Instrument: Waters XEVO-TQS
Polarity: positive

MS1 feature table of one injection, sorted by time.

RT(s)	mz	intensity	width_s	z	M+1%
349	520.886	4.4e6	9	-	-
349	130.198	4.4e6	13	-	-
349	191.003	4.3e6	7	-	-
349	520.758	3.9e6	6	-	-
349	142.743	3.8e6	25	-	-
349	126.038	3.7e6	20	-	-
349	140.887	3.1e6	14	-	-
350	173.146	4.4e6	24	-	-
350	142.999	4.2e6	28	-	-
350	219.102	4.2e6	14	-	-
350	194.204	4.1e6	37	-	-
350	112.149	3.6e6	14	-	-
350	142.551	3.5e6	11	-	-
350	445.616	3.3e6	6	-	-
350	73.810	2.7e6	9	-	-
351	445.936	5.5e6	8	-	-
351	445.680	4.7e6	5	-	-
351	194.012	4.7e6	47	-	-
351	446.192	4.6e6	8	-	-
351	127.510	4.5e6	24	-	-
351	446.064	4.0e6	7	-	-
351	445.872	4.0e6	10	-	-
351	218.846	3.8e6	21	-	-
351	111.829	3.7e6	35	-	-
351	141.015	3.5e6	11	-	-
351	178.778	2.6e6	5	-	-
352	446.128	5.8e6	11	-	-
352	193.884	5.6e6	89	-	-
352	165.401	5.4e6	86	-	-
352	193.820	4.2e6	23	-	-
352	162.393	4.1e6	37	-	-
352	158.617	3.9e6	8	-	-
352	98.196	3.5e6	39	-	-
352	141.975	3.2e6	5	-	-
352	74.002	2.9e6	17	-	-
352	177.882	2.7e6	10	-	-
353	142.871	4.0e6	14	-	-
353	153.176	3.6e6	14	-	-
353	140.823	3.3e6	9	-	-
354	166.809	5.3e6	24	-	-
354	150.104	5.2e6	60	-	-
354	166.873	4.2e6	53	-	-
354	55.696	4.2e6	17	-	-
354	166.105	4.2e6	44	-	-
354	97.620	4.0e6	29	-	-
354	145.240	3.4e6	7	-	-
354	172.634	3.3e6	12	-	-
354	199.644	3.0e6	14	-	-
354	181.403	3.0e6	6	-	-
355	165.209	1.1e7	264	-	-
355	98.068	5.1e6	77	-	-
355	97.108	3.8e6	11	-	-
355	166.489	3.8e6	10	-	-
355	125.206	2.7e6	8	-	-
356	97.876	5.2e6	43	-	-
356	218.910	4.9e6	10	-	-
356	150.296	4.8e6	11	-	-
356	199.708	4.7e6	26	-	-
356	166.169	3.8e6	10	-	-
356	194.076	3.5e6	26	-	-
357	604.220	7.8e6	4	-	-
357	603.836	7.5e6	4	-	-
357	604.284	6.4e6	4	-	-
357	603.644	5.8e6	4	-	-
358	604.092	8.3e6	5	-	-
358	603.772	7.2e6	6	-	-
358	603.964	7.0e6	7	-	-
358	603.900	6.6e6	5	-	-
358	604.156	6.5e6	5	-	-
358	604.028	6.3e6	4	-	-
358	604.348	6.1e6	5	-	-
358	166.937	5.0e6	60	-	-
358	173.274	3.7e6	15	-	-
358	177.946	3.3e6	8	-	-
359	603.708	6.5e6	4	-	-
359	167.193	5.0e6	8	-	-
359	159.001	4.8e6	49	-	-
359	166.745	4.2e6	15	-	-
359	111.957	4.1e6	23	-	-
359	112.213	3.8e6	6	-	-
359	278.498	3.8e6	33	-	-
359	200.028	3.6e6	9	-	-
359	160.857	3.5e6	15	-	-
359	158.169	3.3e6	8	-	-
359	85.011	3.2e6	24	-	-
359	142.039	3.1e6	8	-	-
359	153.048	2.8e6	6	-	-
360	116.629	5.4e6	6	-	-
360	123.798	5.4e6	29	-	-
360	143.127	4.3e6	24	-	-
360	279.202	3.4e6	20	-	-
360	200.156	2.8e6	8	-	-
361	564.473	9.9e6	6	-	-
361	564.601	7.9e6	6	-	-
361	165.337	7.6e6	138	-	-
361	564.537	7.6e6	5	-	-
361	563.513	6.1e6	6	-	-
361	565.049	5.6e6	5	-	-
361	163.289	4.1e6	7	-	-
361	241.823	3.6e6	11	-	-
361	149.528	3.2e6	7	-	-
361	172.570	2.9e6	6	-	-
362	564.409	1.3e7	6	-	-
362	564.729	7.9e6	5	-	-
362	564.793	7.6e6	5	-	-
362	565.177	4.9e6	5	-	-
362	149.784	4.6e6	66	-	-
362	165.593	3.9e6	34	-	-
362	444.272	3.5e6	7	-	-
362	300.644	3.2e6	8	-	-
363	199.900	4.7e6	10	-	-
363	172.762	4.4e6	13	-	-
363	117.717	4.1e6	8	-	-
363	149.208	3.7e6	14	-	-
363	96.596	2.7e6	7	-	-
364	489.843	6.7e6	8	-	-
364	148.504	5.4e6	66	-	-
364	490.355	5.1e6	6	-	-
364	95.380	4.5e6	45	-	-
364	166.041	4.5e6	75	-	-
364	55.760	3.9e6	15	-	-
364	198.748	3.9e6	39	-	-
364	176.794	3.2e6	7	-	-
365	180.442	1.2e7	248	-	-
365	490.035	8.9e6	7	-	-
365	490.163	8.3e6	6	-	-
365	489.971	7.9e6	6	-	-
365	490.227	7.5e6	6	-	-
365	489.715	7.2e6	6	-	-
365	489.779	7.0e6	7	-	-
365	489.907	7.0e6	6	-	-
365	490.291	6.1e6	4	-	-
365	490.419	5.7e6	7	-	-
365	489.587	4.8e6	6	-	-
365	180.314	4.4e6	20	-	-
365	165.721	3.5e6	30	-	-
365	125.718	3.3e6	5	-	-
365	130.006	3.1e6	6	-	-
366	490.099	6.6e6	9	-	-
366	96.724	5.0e6	22	-	-
366	123.670	4.2e6	9	-	-
366	218.717	4.1e6	15	-	-
366	142.871	4.0e6	20	-	-
366	198.940	3.9e6	11	-	-
367	84.755	4.2e6	9	-	-
367	158.745	4.0e6	32	-	-
367	183.515	4.0e6	12	-	-
367	166.553	3.5e6	9	-	-
367	158.489	3.5e6	7	-	-
367	125.142	3.0e6	11	-	-
367	55.632	3.0e6	14	-	-
367	190.683	2.9e6	6	-	-
368	149.656	5.2e6	32	-	-
368	165.977	5.2e6	85	-	-
368	123.926	5.1e6	64	-	-
368	166.681	4.1e6	32	-	-
368	142.679	4.0e6	21	-	-
368	156.312	3.7e6	5	-	-
368	141.655	3.4e6	17	-	-
369	647.680	8.7e6	4	-	-
369	647.744	7.3e6	5	-	-
369	648.256	6.0e6	4	-	-
369	648.384	5.7e6	4	-	-
369	219.038	4.1e6	7	-	-
369	98.964	4.0e6	10	-	-
369	118.165	3.2e6	12	-	-
370	648.000	1.1e7	5	-	-
370	647.936	9.0e6	6	-	-
370	648.128	9.0e6	6	-	-
370	647.872	8.8e6	6	-	-
370	648.064	8.7e6	6	-	-
370	648.192	8.1e6	4	-	-
370	647.616	6.8e6	4	-	-
370	647.808	6.7e6	5	-	-
370	648.320	5.4e6	5	-	-
370	648.448	4.6e6	4	-	-
370	193.755	4.3e6	11	-	-
370	98.132	4.1e6	27	-	-
370	283.107	3.6e6	13	-	-
370	99.092	3.3e6	5	-	-
370	219.230	2.8e6	6	-	-
371	159.129	5.2e6	10	-	-
371	140.823	4.4e6	14	-	-
371	191.323	4.0e6	7	-	-
371	165.657	3.9e6	10	-	-
371	200.092	3.9e6	40	-	-
371	124.118	3.5e6	36	-	-
371	404.524	3.1e6	11	-	-
372	198.812	4.0e6	16	-	-
372	96.276	4.0e6	45	-	-
372	282.979	3.7e6	11	-	-
372	98.644	3.4e6	9	-	-
373	608.509	1.1e7	5	-	-
373	607.613	1.0e7	5	-	-
373	608.637	8.7e6	5	-	-
373	608.573	8.4e6	5	-	-
373	608.829	8.3e6	4	-	-
373	609.021	8.1e6	5	-	-
373	608.701	7.2e6	5	-	-
373	608.765	7.1e6	5	-	-
373	607.549	6.8e6	5	-	-
373	608.957	6.0e6	4	-	-
373	609.213	5.8e6	4	-	-
373	609.277	5.4e6	4	-	-
373	84.883	5.3e6	7	-	-
373	444.144	5.0e6	17	-	-
373	184.283	4.5e6	20	-	-
373	157.465	3.9e6	13	-	-
373	98.836	3.8e6	12	-	-
373	162.265	3.8e6	7	-	-
373	173.018	3.7e6	9	-	-
373	241.695	3.7e6	9	-	-
373	181.915	3.7e6	15	-	-
373	443.824	3.5e6	10	-	-
373	198.684	3.4e6	10	-	-
373	85.075	3.3e6	13	-	-
374	184.219	4.1e6	84	-	-
374	194.140	3.3e6	12	-	-
374	118.101	3.2e6	8	-	-
375	173.082	4.6e6	37	-	-
375	166.233	4.4e6	8	-	-
375	149.912	4.3e6	53	-	-
375	59.345	4.0e6	21	-	-
375	98.708	4.0e6	8	-	-
375	149.592	3.5e6	29	-	-
375	241.759	3.1e6	13	-	-
376	130.198	4.3e6	14	-	-
376	142.551	3.4e6	9	-	-
376	199.772	3.1e6	16	-	-
376	121.366	3.1e6	4	-	-
377	534.199	8.8e6	5	-	-
377	99.028	4.5e6	34	-	-
377	111.893	4.2e6	6	-	-
377	199.836	4.0e6	28	-	-
377	282.851	3.6e6	11	-	-
377	55.952	3.4e6	20	-	-
378	533.751	1.2e7	5	-	-
378	534.071	1.1e7	6	-	-
378	534.007	1.1e7	6	-	-
378	533.879	1.0e7	5	-	-
378	533.815	9.9e6	6	-	-
378	533.943	9.9e6	6	-	-
378	534.135	8.9e6	7	-	-
378	533.623	7.7e6	5	-	-
378	534.263	7.6e6	6	-	-
378	534.391	6.6e6	5	-	-
378	149.144	6.0e6	76	-	-
378	142.807	4.6e6	26	-	-
378	172.890	4.4e6	29	-	-
378	55.824	4.4e6	44	-	-
378	534.583	4.3e6	5	-	-
378	117.013	4.1e6	16	-	-
378	111.381	3.9e6	7	-	-
378	358.505	3.7e6	7	-	-
378	152.856	3.7e6	7	-	-
378	97.556	3.7e6	10	-	-
378	405.548	3.4e6	12	-	-
379	534.327	7.3e6	5	-	-
379	533.559	6.6e6	5	-	-
379	55.760	3.7e6	14	-	-
379	140.887	3.1e6	11	-	-
380	145.176	5.0e6	36	-	-
380	691.651	4.6e6	4	-	-
380	112.213	3.9e6	6	-	-
380	161.433	3.5e6	19	-	-
380	111.957	3.4e6	8	-	-
381	692.035	8.1e6	5	-	-
381	691.843	7.1e6	4	-	-
381	692.099	7.0e6	4	-	-
381	692.227	6.0e6	5	-	-
381	691.971	5.4e6	4	-	-
381	218.717	4.9e6	13	-	-
381	86.803	4.8e6	11	-	-
381	97.748	4.5e6	27	-	-
381	183.579	3.9e6	13	-	-
381	124.182	3.7e6	8	-	-
381	219.038	3.5e6	16	-	-
381	193.628	3.3e6	9	-	-
382	159.065	4.0e6	20	-	-
382	691.779	4.0e6	4	-	-
382	241.823	3.9e6	17	-	-
382	194.204	2.9e6	9	-	-
383	651.584	7.0e6	6	-	-
383	652.800	6.6e6	4	-	-
383	652.672	5.6e6	4	-	-
383	652.928	5.6e6	4	-	-
383	97.940	4.8e6	36	-	-
383	200.028	4.8e6	30	-	-
383	165.913	4.1e6	17	-	-
383	96.788	3.6e6	21	-	-
383	140.631	3.4e6	9	-	-
383	143.639	3.0e6	9	-	-
384	651.648	1.2e7	5	-	-
384	652.416	9.9e6	5	-	-
384	652.352	9.2e6	5	-	-
384	652.736	8.2e6	4	-	-
384	652.544	8.2e6	4	-	-
384	652.864	8.0e6	4	-	-
384	652.608	6.6e6	4	-	-
384	652.480	6.4e6	4	-	-
384	651.520	5.7e6	4	-	-
384	167.129	5.6e6	15	-	-
384	652.992	5.3e6	5	-	-
384	183.643	4.7e6	70	-	-
384	165.401	4.7e6	8	-	-
384	218.974	4.2e6	27	-	-
384	191.323	4.2e6	6	-	-
384	166.041	4.2e6	14	-	-
384	143.127	3.9e6	11	-	-
384	166.553	3.8e6	11	-	-
384	199.964	3.5e6	11	-	-
384	199.644	3.5e6	5	-	-
384	444.400	3.5e6	5	-	-
384	190.939	3.4e6	5	-	-
385	184.155	6.5e6	110	-	-
385	158.809	4.8e6	36	-	-
385	172.698	4.7e6	11	-	-
385	157.209	4.3e6	79	-	-
385	172.634	3.7e6	11	-	-
385	163.353	3.5e6	7	-	-
385	123.926	3.3e6	6	-	-
386	156.377	5.4e6	138	-	-
386	172.762	5.4e6	17	-	-
386	165.849	4.9e6	83	-	-
386	193.691	4.3e6	9	-	-
386	129.686	3.5e6	10	-	-
386	142.871	3.4e6	10	-	-
386	130.006	3.2e6	9	-	-
386	199.004	2.8e6	4	-	-
387	56.080	4.8e6	59	-	-
387	162.201	4.7e6	28	-	-
387	55.952	4.5e6	7	-	-
389	577.978	1.2e7	6	-	-
389	577.914	1.2e7	5	-	-
389	577.658	7.9e6	5	-	-
389	578.490	6.5e6	4	-	-
389	578.682	5.9e6	4	-	-
389	149.720	4.8e6	47	-	-
389	127.510	4.6e6	8	-	-
389	330.982	3.4e6	9	-	-
390	578.042	1.3e7	5	-	-
390	578.106	1.2e7	4	-	-
390	578.170	1.2e7	5	-	-
390	578.234	1.2e7	4	-	-
390	577.786	1.2e7	5	-	-
390	577.722	1.1e7	4	-	-
390	578.362	9.6e6	5	-	-
390	578.426	9.4e6	5	-	-
390	578.298	8.6e6	6	-	-
390	577.594	7.8e6	5	-	-
390	578.554	5.8e6	4	-	-
390	149.592	4.6e6	18	-	-
390	149.464	3.7e6	10	-	-
390	349.352	3.7e6	6	-	-
391	181.339	5.7e6	113	-	-
391	278.690	5.2e6	59	-	-
391	218.654	4.3e6	11	-	-
391	144.408	4.1e6	36	-	-
391	330.919	3.1e6	7	-	-
392	156.441	7.8e6	64	-	-
392	144.344	4.5e6	7	-	-
392	358.697	4.3e6	9	-	-
392	388.011	3.9e6	7	-	-
392	166.617	3.7e6	38	-	-
392	181.787	3.2e6	10	-	-
393	695.684	9.9e6	4	-	-
393	696.452	8.0e6	4	-	-
393	348.584	6.7e6	11	-	-
393	348.648	6.0e6	7	-	-
393	357.097	5.8e6	5	-	-
393	218.846	4.9e6	44	-	-
393	348.520	4.3e6	7	-	-
393	167.193	4.0e6	15	-	-
393	279.202	3.9e6	13	-	-
394	695.876	1.2e7	4	-	-
394	696.132	1.2e7	4	-	-
394	696.068	1.2e7	4	-	-
394	696.004	1.2e7	6	-	-
394	695.812	1.1e7	5	-	-
394	696.260	1.0e7	5	-	-
394	696.388	8.8e6	4	-	-
394	695.748	8.2e6	5	-	-
394	218.910	4.5e6	33	-	-
394	124.054	4.4e6	26	-	-
394	349.224	4.2e6	9	-	-
394	158.105	4.1e6	18	-	-
394	388.203	3.9e6	11	-	-
395	183.579	4.9e6	16	-	-
395	218.974	4.8e6	27	-	-
395	150.040	4.8e6	39	-	-
395	145.176	4.1e6	8	-	-
395	348.840	4.1e6	12	-	-
395	167.257	3.7e6	6	-	-
395	193.755	3.6e6	11	-	-
395	226.462	3.5e6	9	-	-
396	474.674	6.7e6	7	-	-
396	474.610	5.7e6	6	-	-
396	173.210	5.6e6	32	-	-
396	219.294	4.2e6	9	-	-
396	148.440	4.1e6	34	-	-
